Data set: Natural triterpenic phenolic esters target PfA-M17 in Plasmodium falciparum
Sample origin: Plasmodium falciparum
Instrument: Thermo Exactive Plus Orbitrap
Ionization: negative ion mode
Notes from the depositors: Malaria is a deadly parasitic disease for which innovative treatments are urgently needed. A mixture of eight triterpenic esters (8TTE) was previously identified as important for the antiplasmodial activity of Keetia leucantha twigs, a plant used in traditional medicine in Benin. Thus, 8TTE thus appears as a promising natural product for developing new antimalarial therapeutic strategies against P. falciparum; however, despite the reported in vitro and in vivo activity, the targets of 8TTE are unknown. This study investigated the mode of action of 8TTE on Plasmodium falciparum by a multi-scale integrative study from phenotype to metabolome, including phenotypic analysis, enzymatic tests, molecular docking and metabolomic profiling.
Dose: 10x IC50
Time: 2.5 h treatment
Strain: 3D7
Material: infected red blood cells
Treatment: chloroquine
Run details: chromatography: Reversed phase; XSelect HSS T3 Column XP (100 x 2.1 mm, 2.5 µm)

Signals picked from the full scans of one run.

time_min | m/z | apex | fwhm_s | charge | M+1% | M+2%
15.34 | 244.154 | 3.5e6 | 7 | 1 | 14 | -
15.34 | 482.974 | 2.4e6 | 7 | - | - | -
15.34 | 505.964 | 2.0e6 | 5 | - | - | -
15.34 | 989.953 | 1.9e6 | 3 | 1 | 25 | 7
15.34 | 158.923 | 9.5e5 | 5 | - | - | -
15.35 | 274.165 | 3.2e6 | 27 | 1 | 14 | -
15.35 | 681.950 | 2.9e6 | 5 | 1 | 13 | 5
15.35 | 505.958 | 6.6e5 | 4 | - | - | -
15.36 | 246.170 | 3.7e6 | 2 | - | - | -
15.36 | 158.922 | 8.5e5 | 6 | - | - | -
15.37 | 238.891 | 9.5e5 | 4 | - | - | -
15.37 | 427.017 | 6.2e5 | 6 | - | - | -
15.38 | 279.147 | 8.1e5 | 4 | - | - | -
15.38 | 479.203 | 6.6e5 | 6 | 2 | 34 | -
15.39 | 252.991 | 1.9e6 | 7 | 2 | 25 | -
15.39 | 266.115 | 8.4e5 | 3 | 1 | 11 | 33
15.39 | 126.499 | 7.6e5 | 7 | - | - | -
15.39 | 391.309 | 9.8e5 | 7 | 1 | 22 | 32
15.39 | 173.008 | 7.6e5 | 8 | - | - | -
15.40 | 505.971 | 2.7e6 | 6 | 1 | 16 | -
15.40 | 170.082 | 1.5e6 | 9 | - | - | -
15.40 | 290.160 | 1.1e6 | 7 | 1 | 14 | -
15.41 | 883.158 | 1.1e6 | 15 | 1 | 30 | 9
15.41 | 171.066 | 1.1e6 | 7 | 1 | 11 | -
15.42 | 345.238 | 8.5e5 | 40 | 1 | 18 | -
15.43 | 415.353 | 1.8e6 | 19 | 1 | 28 | -
15.43 | 428.130 | 8.3e5 | 9 | 2 | 40 | -
15.44 | 247.173 | 5.1e6 | 3 | - | - | -
15.44 | 191.092 | 2.7e6 | 21 | - | - | -
15.44 | 270.207 | 1.7e6 | 26 | - | - | -
15.44 | 397.306 | 1.6e6 | 13 | 1 | 23 | -
15.44 | 406.280 | 1.3e6 | 14 | 1 | 21 | -
15.44 | 528.235 | 1.0e6 | 6 | 2 | 60 | -
15.45 | 306.191 | 5.5e6 | 8 | 1 | 16 | -
15.45 | 226.144 | 3.4e6 | 7 | 1 | 14 | -
15.45 | 155.071 | 3.2e6 | 9 | - | - | -
15.45 | 401.014 | 2.1e6 | 6 | 1 | 11 | -
15.45 | 286.165 | 2.1e6 | 9 | 1 | 17 | -
15.45 | 200.092 | 1.4e6 | 6 | 1 | 9 | -
15.45 | 366.927 | 1.2e6 | 10 | - | - | -
15.45 | 392.264 | 8.2e5 | 15 | 1 | 22 | -
15.45 | 239.987 | 7.1e5 | 6 | - | - | -
15.46 | 282.207 | 1.5e6 | 26 | 1 | 15 | -
15.46 | 238.071 | 1.3e6 | 5 | 1 | 15 | -
15.46 | 292.176 | 8.4e5 | 7 | - | - | -
15.46 | 402.248 | 7.0e5 | 17 | 1 | 23 | -
15.46 | 350.217 | 7.0e5 | 13 | 1 | 20 | -
15.46 | 430.119 | 6.3e5 | 10 | - | - | -
15.47 | 334.222 | 1.0e6 | 7 | - | - | -
15.49 | 325.601 | 1.7e6 | 6 | 2 | 32 | -
15.50 | 145.086 | 3.8e6 | 9 | - | - | -
15.50 | 214.180 | 3.0e6 | 8 | - | - | -
15.50 | 296.186 | 2.0e6 | 7 | 1 | 15 | -
15.50 | 158.118 | 1.7e6 | 6 | - | - | -
15.51 | 288.181 | 4.8e6 | 33 | - | - | -
15.51 | 289.165 | 2.1e6 | 26 | 1 | 15 | -
15.53 | 427.122 | 1.2e6 | 6 | 2 | 46 | -
15.53 | 652.209 | 8.2e5 | 7 | - | - | -
15.54 | 404.264 | 5.3e6 | 6 | 1 | 22 | 2
15.54 | 533.415 | 1.3e6 | 6 | 1 | 30 | 5
15.54 | 386.254 | 9.7e5 | 7 | 1 | 20 | -
15.54 | 527.968 | 8.5e5 | 21 | - | - | -
15.54 | 411.394 | 6.4e5 | 9 | 1 | 30 | -
15.54 | 357.275 | 6.1e5 | 17 | 1 | 20 | -
15.56 | 332.207 | 6.7e5 | 8 | 1 | 19 | -
15.58 | 520.002 | 1.0e6 | 6 | 1 | 12 | -
15.59 | 300.253 | 2.1e6 | 9 | 1 | 19 | -
15.62 | 254.066 | 1.7e6 | 5 | 1 | 12 | -
15.65 | 343.259 | 2.3e6 | 10 | 1 | 20 | 2
15.65 | 395.290 | 1.4e6 | 12 | 1 | 25 | -
15.65 | 258.134 | 6.6e5 | 7 | 1 | 13 | -
15.66 | 346.606 | 1.1e6 | 5 | 2 | 31 | -
15.68 | 288.144 | 9.4e5 | 7 | 1 | 14 | -
15.69 | 298.238 | 4.0e6 | 8 | 1 | 18 | 1
15.71 | 577.769 | 1.6e6 | 6 | 2 | 58 | -
15.74 | 533.416 | 1.4e6 | 9 | 1 | 31 | 6
15.78 | 509.745 | 8.3e5 | 6 | 2 | 57 | -
15.81 | 271.202 | 1.1e6 | 7 | 1 | 16 | -
15.82 | 420.259 | 1.2e6 | 8 | 1 | 22 | -
15.82 | 256.227 | 3.1e6 | 8 | 1 | 16 | -
15.83 | 355.259 | 1.0e6 | 9 | 1 | 21 | -
15.83 | 728.317 | 6.3e5 | 6 | 2 | 70 | -
15.84 | 359.254 | 2.7e6 | 9 | 1 | 20 | -
15.85 | 335.210 | 5.9e5 | 9 | 1 | 19 | 37
15.86 | 272.222 | 1.9e6 | 7 | 1 | 17 | -
15.86 | 371.059 | 1.2e6 | 5 | 1 | 19 | 4
15.86 | 401.337 | 1.1e6 | 23 | 1 | 25 | -
15.92 | 433.291 | 6.1e5 | 6 | 1 | 22 | -
15.94 | 469.277 | 6.8e5 | 6 | 1 | 20 | -
15.95 | 462.191 | 7.3e5 | 27 | 1 | 21 | -
15.96 | 761.355 | 1.1e6 | 6 | 1 | 38 | -
15.97 | 382.549 | 1.3e6 | 6 | 2 | 27 | -
15.97 | 766.106 | 1.3e6 | 6 | 1 | 24 | 5
15.98 | 399.322 | 1.3e6 | 13 | 1 | 24 | -
15.98 | 532.186 | 1.3e6 | 6 | 2 | 53 | -
15.99 | 535.083 | 3.5e6 | 6 | 2 | 40 | -
15.99 | 404.264 | 1.5e6 | 8 | 1 | 23 | -
16.03 | 286.165 | 1.2e6 | 9 | 1 | 15 | -
16.04 | 270.207 | 2.9e6 | 9 | 1 | 16 | 1
16.04 | 260.186 | 8.6e5 | 18 | 1 | 14 | -
16.05 | 356.207 | 1.1e6 | 9 | 1 | 18 | -
16.05 | 449.286 | 6.3e5 | 6 | 1 | 23 | -
16.05 | 572.667 | 5.7e5 | 11 | 2 | 59 | -
16.07 | 300.217 | 1.1e6 | 9 | 1 | 18 | -
16.08 | 268.227 | 1.4e6 | 8 | 1 | 17 | -
16.09 | 254.212 | 1.3e6 | 6 | 1 | 16 | -
16.10 | 264.244 | 7.2e5 | 12 | 1 | 20 | -
16.13 | 261.134 | 3.0e6 | 6 | 1 | 14 | -
16.14 | 374.254 | 1.0e6 | 8 | 1 | 21 | 4
16.15 | 388.270 | 1.3e6 | 8 | 1 | 23 | 3
16.18 | 319.212 | 4.8e6 | 6 | 1 | 18 | 1
16.18 | 327.197 | 6.0e5 | 5 | 1 | 17 | -
16.19 | 443.348 | 1.2e6 | 9 | 1 | 26 | 3
16.19 | 389.301 | 7.7e5 | 8 | 1 | 22 | -
16.19 | 351.264 | 6.3e5 | 9 | 1 | 23 | -
16.21 | 808.116 | 3.1e6 | 6 | 1 | 27 | 6
16.21 | 403.554 | 2.9e6 | 6 | 2 | 27 | -
16.21 | 314.196 | 1.6e6 | 8 | 1 | 17 | -
16.23 | 517.421 | 1.1e6 | 12 | 1 | 31 | 5
16.23 | 256.227 | 1.1e6 | 9 | 1 | 17 | -
16.23 | 273.181 | 9.1e5 | 8 | 1 | 15 | -
16.24 | 343.259 | 2.1e6 | 13 | 1 | 19 | 2
16.25 | 432.259 | 9.3e5 | 7 | 1 | 24 | -
16.26 | 515.405 | 7.2e5 | 17 | - | - | -
16.26 | 272.150 | 5.7e5 | 9 | 1 | 16 | 7
16.28 | 274.165 | 4.7e6 | 10 | 1 | 14 | 1
16.30 | 486.689 | 8.7e5 | 8 | 2 | 44 | -
16.31 | 393.288 | 9.8e5 | 10 | 1 | 21 | 28
16.33 | 286.238 | 5.8e6 | 8 | 1 | 17 | 1
16.34 | 357.311 | 4.0e6 | 14 | 1 | 22 | 2
16.34 | 445.698 | 9.3e5 | 6 | 2 | 44 | -
16.34 | 296.186 | 8.0e5 | 9 | 1 | 18 | -
16.36 | 355.296 | 5.7e5 | 11 | 1 | 22 | -
16.37 | 290.196 | 9.9e5 | 14 | 1 | 16 | -
16.38 | 533.416 | 1.3e6 | 8 | 1 | 28 | 5
16.41 | 258.170 | 3.2e6 | 9 | 1 | 14 | -
16.41 | 476.369 | 2.2e6 | 9 | 1 | 25 | 4
16.41 | 505.348 | 9.2e5 | 6 | 1 | 28 | 4
16.42 | 431.275 | 1.3e6 | 6 | 1 | 24 | -
16.43 | 420.259 | 5.1e6 | 6 | 1 | 23 | 3
16.43 | 282.147 | 4.5e6 | 11 | 1 | 13 | 33
16.43 | 268.227 | 3.0e6 | 7 | 1 | 18 | -
16.43 | 350.218 | 7.8e5 | 12 | 1 | 18 | -
16.44 | 359.124 | 2.1e6 | 6 | 1 | 20 | -
16.44 | 306.191 | 1.4e6 | 9 | 1 | 17 | -
16.45 | 461.286 | 1.1e6 | 5 | 1 | 25 | -
16.45 | 401.265 | 6.5e5 | 8 | 1 | 23 | -
16.46 | 270.243 | 1.7e6 | 8 | 1 | 17 | -
16.48 | 287.197 | 5.0e6 | 9 | 1 | 15 | 1
16.49 | 387.286 | 9.1e5 | 10 | 1 | 21 | -
16.51 | 447.307 | 1.2e6 | 7 | 1 | 23 | 3
16.51 | 263.152 | 8.9e5 | 11 | - | - | -
16.51 | 345.275 | 6.9e5 | 17 | 1 | 20 | -
16.51 | 285.254 | 6.1e5 | 14 | 1 | 17 | -
16.52 | 302.160 | 5.9e5 | 9 | 1 | 15 | -
16.54 | 763.361 | 9.1e5 | 6 | 1 | 39 | 9
16.55 | 628.647 | 6.5e5 | 9 | 2 | 66 | -
16.57 | 259.166 | 1.8e6 | 12 | 1 | 14 | -
16.60 | 314.197 | 1.9e6 | 8 | 1 | 17 | -
16.69 | 892.403 | 3.4e6 | 7 | 1 | 43 | 12
16.69 | 459.306 | 2.2e6 | 7 | 1 | 26 | 4
16.70 | 286.202 | 6.1e5 | 10 | 1 | 17 | -
16.75 | 547.431 | 2.8e6 | 9 | 1 | 30 | 6
16.75 | 272.186 | 1.2e6 | 12 | 1 | 15 | -
16.75 | 302.196 | 9.9e5 | 17 | 1 | 16 | -
16.75 | 528.437 | 7.6e5 | 9 | 1 | 31 | 5
16.76 | 362.271 | 6.0e5 | 8 | 1 | 20 | -
16.76 | 432.180 | 1.7e6 | 6 | 1 | 18 | 5
16.76 | 278.175 | 9.3e5 | 8 | 1 | 18 | -
16.77 | 545.416 | 7.5e5 | 6 | 1 | 34 | -
16.78 | 289.165 | 1.4e6 | 13 | 1 | 16 | -
16.84 | 294.111 | 5.7e5 | 7 | 1 | 14 | 32
16.85 | 260.186 | 6.5e5 | 9 | 1 | 16 | -
16.86 | 343.259 | 2.3e6 | 15 | 1 | 19 | -
16.87 | 465.695 | 7.2e5 | 6 | 2 | 49 | -
16.88 | 559.394 | 6.3e5 | 11 | 1 | 33 | 6
16.90 | 261.133 | 2.5e6 | 8 | 1 | 13 | -
16.91 | 405.281 | 6.0e5 | 17 | 1 | 17 | -
16.95 | 601.514 | 1.8e6 | 6 | 1 | 40 | 9
16.95 | 286.165 | 1.6e6 | 9 | 1 | 14 | -
16.96 | 600.494 | 7.5e5 | 10 | - | - | -
16.97 | 459.379 | 4.2e6 | 7 | 1 | 28 | 4
16.97 | 284.186 | 2.1e6 | 8 | 1 | 15 | -
16.97 | 445.363 | 7.6e5 | 8 | 1 | 24 | -
16.97 | 544.431 | 6.4e5 | 7 | 1 | 33 | 6
16.98 | 359.290 | 3.2e6 | 11 | 1 | 21 | 2
16.99 | 299.270 | 1.3e6 | 11 | - | - | -
16.99 | 303.191 | 6.8e5 | 11 | 1 | 16 | -
16.99 | 458.395 | 5.8e5 | 8 | 1 | 30 | -
17.02 | 330.227 | 6.1e5 | 12 | 1 | 19 | -
17.05 | 529.420 | 3.1e6 | 7 | 1 | 31 | 4
17.05 | 387.285 | 2.1e6 | 8 | 1 | 23 | -
17.05 | 335.210 | 7.7e5 | 16 | - | - | -
17.06 | 429.368 | 5.3e6 | 13 | 1 | 27 | 3
17.08 | 499.410 | 4.6e6 | 7 | 1 | 29 | 5
17.08 | 316.212 | 2.6e6 | 12 | 1 | 17 | -
17.08 | 264.136 | 1.5e6 | 16 | 1 | 14 | 33
17.08 | 252.196 | 8.5e5 | 8 | 1 | 16 | -
17.09 | 258.134 | 4.4e6 | 6 | 1 | 14 | -
17.09 | 397.306 | 3.3e6 | 12 | 1 | 25 | 2
17.09 | 487.301 | 9.9e5 | 6 | 1 | 24 | -
17.09 | 284.258 | 9.0e5 | 8 | 1 | 19 | -
17.13 | 332.260 | 1.7e6 | 13 | 1 | 19 | 4
17.13 | 493.363 | 7.1e5 | 9 | 1 | 30 | -
17.14 | 513.389 | 3.0e6 | 9 | 1 | 30 | 5
17.14 | 457.327 | 6.5e5 | 10 | 1 | 24 | -
17.14 | 423.322 | 7.4e5 | 9 | 1 | 26 | -
17.14 | 531.400 | 6.1e5 | 10 | 1 | 32 | -
17.15 | 264.196 | 5.4e6 | 9 | 1 | 18 | 2
17.15 | 443.348 | 1.5e6 | 10 | 1 | 26 | 4
17.15 | 318.191 | 6.8e5 | 9 | 1 | 15 | 10
17.18 | 401.337 | 1.2e6 | 12 | 1 | 25 | -
17.22 | 497.395 | 1.2e6 | 7 | 1 | 33 | 5
17.22 | 483.415 | 1.0e6 | 6 | 1 | 30 | 4
17.24 | 300.217 | 7.0e5 | 8 | 1 | 17 | -
17.26 | 302.160 | 1.2e6 | 7 | 1 | 15 | -
17.27 | 353.280 | 1.7e6 | 6 | 1 | 22 | -
17.28 | 256.155 | 2.8e6 | 7 | 1 | 15 | -
17.32 | 425.301 | 1.1e6 | 8 | 1 | 26 | -
17.32 | 420.286 | 6.8e5 | 7 | 1 | 25 | -
17.34 | 441.296 | 3.1e6 | 7 | 1 | 25 | 4
17.34 | 529.011 | 2.0e6 | 5 | 1 | 23 | 5
17.34 | 459.306 | 1.3e6 | 8 | 1 | 24 | 4
17.34 | 427.280 | 9.9e5 | 6 | 1 | 23 | 7
17.34 | 371.254 | 9.1e5 | 7 | 1 | 23 | 11
17.34 | 767.392 | 7.5e5 | 5 | 1 | 47 | 11
17.34 | 908.311 | 7.2e5 | 4 | 1 | 50 | 14
17.34 | 425.265 | 2.1e6 | 5 | 1 | 26 | -
17.35 | 399.322 | 3.0e6 | 14 | - | - | -
17.35 | 552.437 | 1.4e6 | 7 | 1 | 34 | 5
17.35 | 512.369 | 8.4e5 | 9 | 1 | 30 | -
17.36 | 545.343 | 3.2e6 | 5 | 1 | 30 | 5
17.38 | 332.207 | 2.5e6 | 7 | 1 | 18 | -
17.38 | 368.183 | 9.4e5 | 8 | 1 | 17 | 30
17.38 | 400.325 | 6.9e5 | 14 | - | - | -
17.39 | 260.149 | 1.5e6 | 6 | 1 | 13 | -
17.39 | 339.301 | 6.2e5 | 15 | - | - | -
17.39 | 491.311 | 6.1e5 | 5 | 1 | 49 | -
17.40 | 422.301 | 1.1e6 | 5 | 1 | 23 | -
17.41 | 278.175 | 1.9e6 | 7 | 1 | 16 | -
17.41 | 338.197 | 1.6e6 | 7 | 1 | 21 | -
17.42 | 375.277 | 7.8e5 | 15 | 1 | 23 | 33
17.44 | 353.280 | 3.5e6 | 6 | 1 | 23 | 2
17.45 | 296.186 | 1.4e6 | 9 | 1 | 20 | -
17.48 | 383.290 | 7.6e5 | 23 | 1 | 25 | -
17.49 | 284.259 | 1.3e6 | 7 | 1 | 16 | -
17.50 | 314.196 | 2.6e6 | 7 | 1 | 17 | -
17.50 | 428.312 | 8.3e5 | 8 | 1 | 23 | -
17.51 | 266.212 | 7.5e5 | 7 | 1 | 19 | -
17.52 | 457.400 | 7.1e5 | 7 | 1 | 26 | -
17.52 | 356.207 | 7.1e5 | 7 | 1 | 17 | -
17.53 | 274.202 | 4.3e6 | 8 | 1 | 17 | -
17.53 | 332.260 | 2.5e6 | 6 | 1 | 18 | 3
17.53 | 401.337 | 1.4e6 | 13 | 1 | 24 | -
17.53 | 429.368 | 1.2e6 | 7 | 1 | 25 | -
17.53 | 485.431 | 9.7e5 | 5 | 1 | 28 | -
17.53 | 331.264 | 6.0e5 | 6 | 1 | 13 | 73
17.54 | 499.410 | 3.8e6 | 5 | 1 | 30 | 5
17.55 | 284.186 | 3.7e6 | 6 | 1 | 15 | -
17.55 | 316.212 | 3.2e6 | 9 | 1 | 17 | -
17.55 | 264.136 | 8.2e5 | 6 | 1 | 13 | 32
17.57 | 385.306 | 1.9e6 | 10 | 1 | 24 | -
17.58 | 282.243 | 1.8e6 | 6 | 1 | 18 | -
17.61 | 270.207 | 1.4e6 | 8 | 1 | 17 | -
17.63 | 302.160 | 7.5e5 | 7 | 1 | 17 | -
17.63 | 253.155 | 7.2e5 | 6 | 1 | 13 | -
17.63 | 458.275 | 5.9e5 | 5 | 1 | 30 | -
17.64 | 351.264 | 1.7e6 | 6 | 1 | 23 | -
17.64 | 529.421 | 8.4e5 | 5 | 1 | 33 | -
17.64 | 345.275 | 7.6e5 | 13 | - | - | -
17.64 | 516.389 | 7.2e5 | 4 | 1 | 28 | -
17.64 | 406.278 | 6.3e5 | 5 | - | - | -
17.64 | 547.431 | 6.1e5 | 5 | 1 | 33 | -
17.65 | 543.400 | 1.4e6 | 4 | 1 | 32 | -
17.65 | 278.116 | 7.1e5 | 7 | 1 | 15 | 31
17.65 | 601.515 | 6.0e5 | 3 | 1 | 32 | -
17.67 | 612.651 | 8.9e5 | 6 | 2 | 66 | -
17.68 | 527.405 | 3.2e6 | 5 | 1 | 33 | 5
17.68 | 441.332 | 1.3e6 | 8 | 1 | 28 | -
17.68 | 442.280 | 6.2e5 | 5 | 1 | 22 | -
17.69 | 459.306 | 1.5e6 | 8 | 1 | 26 | -
17.69 | 452.312 | 5.9e5 | 5 | - | - | -
17.70 | 439.281 | 1.6e6 | 6 | 1 | 28 | -
17.70 | 636.494 | 6.9e5 | 6 | 1 | 41 | -
17.71 | 258.170 | 2.4e6 | 9 | 1 | 17 | -
17.71 | 436.317 | 1.0e6 | 6 | 1 | 25 | -
17.71 | 469.327 | 9.6e5 | 7 | 1 | 27 | 24
17.71 | 425.301 | 8.0e5 | 6 | 1 | 27 | -
17.71 | 566.452 | 7.6e5 | 7 | - | - | -
17.71 | 522.353 | 7.6e5 | 6 | 1 | 32 | -
17.71 | 454.326 | 6.3e5 | 7 | 1 | 22 | -
17.71 | 485.322 | 5.7e5 | 6 | 1 | 23 | -
17.71 | 473.322 | 3.9e6 | 8 | 1 | 26 | 4
17.71 | 288.162 | 3.2e6 | 7 | - | - | -
17.71 | 385.270 | 3.0e6 | 8 | 1 | 25 | -
17.71 | 457.327 | 2.5e6 | 7 | 1 | 26 | 4
17.71 | 350.920 | 2.4e6 | 166 | - | - | -
17.71 | 475.277 | 1.9e6 | 5 | 1 | 28 | -
17.71 | 308.147 | 1.8e6 | 7 | 1 | 16 | -
17.71 | 331.172 | 1.2e6 | 7 | 1 | 9 | -
17.71 | 526.384 | 1.1e6 | 8 | 1 | 33 | -
17.71 | 424.090 | 1.0e6 | 7 | 1 | 14 | -
17.71 | 400.233 | 8.7e5 | 8 | 1 | 23 | -
17.71 | 386.254 | 8.4e5 | 7 | 1 | 21 | -
17.71 | 470.322 | 8.4e5 | 6 | 1 | 28 | -
17.71 | 287.165 | 7.0e5 | 6 | - | - | -
17.71 | 580.431 | 6.5e5 | 6 | 1 | 37 | -
17.71 | 467.311 | 6.2e5 | 6 | 1 | 25 | 20
17.71 | 413.352 | 6.0e5 | 6 | - | - | -
17.72 | 423.286 | 2.1e6 | 5 | 1 | 26 | -
17.72 | 286.165 | 1.3e6 | 12 | 1 | 13 | -
17.72 | 262.121 | 9.8e5 | 5 | 1 | 15 | 36
17.72 | 513.353 | 7.8e5 | 6 | 1 | 28 | -
17.73 | 497.322 | 5.8e5 | 7 | 1 | 28 | -
17.74 | 306.191 | 2.8e6 | 17 | 1 | 15 | -
17.74 | 300.217 | 1.2e6 | 8 | 1 | 17 | -
17.74 | 515.332 | 9.1e5 | 8 | 1 | 26 | -
17.75 | 332.169 | 3.1e6 | 6 | - | - | -
17.75 | 525.353 | 1.1e6 | 8 | 1 | 28 | 10
17.76 | 441.296 | 1.2e6 | 8 | 1 | 27 | -
17.77 | 456.343 | 1.4e6 | 6 | 1 | 27 | -
17.77 | 344.243 | 7.6e5 | 7 | 1 | 21 | -
17.77 | 491.312 | 6.9e5 | 5 | 1 | 30 | -
17.78 | 368.243 | 6.3e5 | 8 | 1 | 20 | -
17.79 | 308.126 | 4.9e6 | 6 | 1 | 14 | 34
17.79 | 501.317 | 9.2e5 | 5 | 1 | 25 | -
17.80 | 271.154 | 1.6e6 | 8 | 1 | 16 | -
17.80 | 268.155 | 8.6e5 | 7 | 1 | 15 | -
17.80 | 446.239 | 5.8e5 | 6 | - | - | -
17.81 | 502.349 | 1.6e6 | 5 | 1 | 25 | -
17.81 | 264.160 | 9.9e5 | 6 | 1 | 17 | -
17.81 | 324.181 | 9.1e5 | 7 | 1 | 20 | -
17.81 | 458.359 | 7.0e5 | 6 | 1 | 26 | -
17.82 | 432.259 | 8.7e5 | 6 | 1 | 28 | -
17.83 | 260.150 | 1.6e6 | 6 | 1 | 14 | -
17.84 | 270.134 | 1.1e6 | 5 | 1 | 12 | -
17.87 | 282.207 | 1.0e6 | 7 | 1 | 18 | -
17.87 | 353.280 | 3.3e6 | 8 | 1 | 22 | -
17.87 | 286.201 | 2.6e6 | 13 | 1 | 18 | -
17.87 | 571.358 | 1.2e6 | 5 | 1 | 30 | -
17.87 | 304.175 | 5.8e5 | 15 | - | - | -
17.88 | 282.243 | 1.2e6 | 5 | 1 | 18 | -
17.88 | 280.191 | 5.9e5 | 7 | 1 | 16 | -
17.89 | 343.259 | 2.7e6 | 12 | 1 | 20 | -
17.89 | 597.410 | 8.5e5 | 5 | 1 | 32 | -
17.90 | 573.410 | 1.7e6 | 6 | 1 | 33 | 7
17.91 | 533.415 | 1.3e6 | 5 | 1 | 31 | -
17.91 | 362.271 | 8.1e5 | 5 | 1 | 23 | -
17.91 | 547.431 | 7.7e5 | 5 | 1 | 28 | -
17.92 | 406.278 | 9.4e5 | 6 | 1 | 18 | -
17.92 | 599.462 | 9.2e5 | 6 | 1 | 29 | -
17.92 | 601.514 | 8.1e5 | 4 | 1 | 30 | -
17.93 | 255.123 | 2.0e6 | 5 | 1 | 15 | -
17.94 | 509.430 | 9.3e5 | 4 | 1 | 30 | -
17.95 | 557.415 | 2.6e6 | 6 | 1 | 31 | 6
17.95 | 585.519 | 2.3e6 | 4 | 1 | 32 | -
17.95 | 541.348 | 1.8e6 | 6 | 1 | 30 | -
17.95 | 543.400 | 1.5e6 | 6 | 1 | 31 | -
17.95 | 351.032 | 8.0e5 | 4 | 1 | 22 | -
17.95 | 475.301 | 7.2e5 | 7 | - | - | -
17.96 | 266.175 | 5.4e6 | 6 | 1 | 19 | -
17.96 | 517.420 | 4.8e6 | 6 | 1 | 30 | 6
17.96 | 515.295 | 1.5e6 | 7 | 1 | 24 | -
17.96 | 289.164 | 1.5e6 | 9 | 1 | 16 | -
17.96 | 301.212 | 1.3e6 | 8 | 1 | 18 | -
17.96 | 499.446 | 7.5e5 | 9 | 1 | 27 | -
17.96 | 489.317 | 7.0e5 | 8 | 1 | 27 | -
17.96 | 584.499 | 6.6e5 | 10 | 1 | 41 | -
17.96 | 583.467 | 6.6e5 | 8 | 1 | 26 | -
17.96 | 327.264 | 6.4e5 | 6 | - | - | -
17.96 | 492.416 | 5.9e5 | 11 | 1 | 36 | -
17.97 | 443.384 | 3.7e6 | 7 | 1 | 28 | 5
17.97 | 511.410 | 3.3e6 | 6 | 1 | 32 | -
17.97 | 514.409 | 2.2e6 | 5 | 1 | 26 | -
17.97 | 384.238 | 1.3e6 | 5 | 1 | 20 | -
17.97 | 285.257 | 1.3e6 | 5 | - | - | -
17.97 | 526.457 | 1.1e6 | 6 | 1 | 37 | -
17.97 | 483.306 | 7.9e5 | 7 | 1 | 26 | -
17.97 | 499.410 | 7.9e5 | 11 | 1 | 28 | -
17.97 | 591.506 | 7.6e5 | 6 | 1 | 37 | -
17.97 | 460.363 | 7.5e5 | 7 | 1 | 37 | -
17.97 | 487.301 | 7.1e5 | 6 | 1 | 32 | -
17.97 | 360.238 | 5.9e5 | 12 | - | - | -
17.97 | 545.452 | 5.7e5 | 6 | 1 | 28 | -
17.98 | 527.405 | 4.8e6 | 6 | 1 | 33 | 5
17.98 | 485.285 | 4.7e6 | 4 | 1 | 25 | 4
17.98 | 497.431 | 3.5e6 | 10 | 1 | 36 | -
17.98 | 514.457 | 2.7e6 | 6 | 1 | 27 | -
17.98 | 390.283 | 2.3e6 | 7 | 1 | 21 | -
17.98 | 531.436 | 2.1e6 | 7 | 1 | 32 | -
17.98 | 353.048 | 2.1e6 | 4 | 1 | 18 | -
17.98 | 344.279 | 1.7e6 | 8 | - | - | -
17.98 | 529.420 | 1.6e6 | 13 | - | - | -
17.98 | 366.261 | 1.5e6 | 8 | 1 | 24 | -
17.98 | 389.286 | 1.2e6 | 7 | - | - | -
17.98 | 344.207 | 9.6e5 | 8 | - | - | -
17.98 | 568.504 | 7.7e5 | 6 | - | - | -
17.98 | 555.436 | 7.3e5 | 5 | 1 | 36 | -
17.98 | 458.347 | 6.3e5 | 8 | 1 | 30 | -
17.99 | 320.235 | 8.9e5 | 6 | 1 | 23 | 40
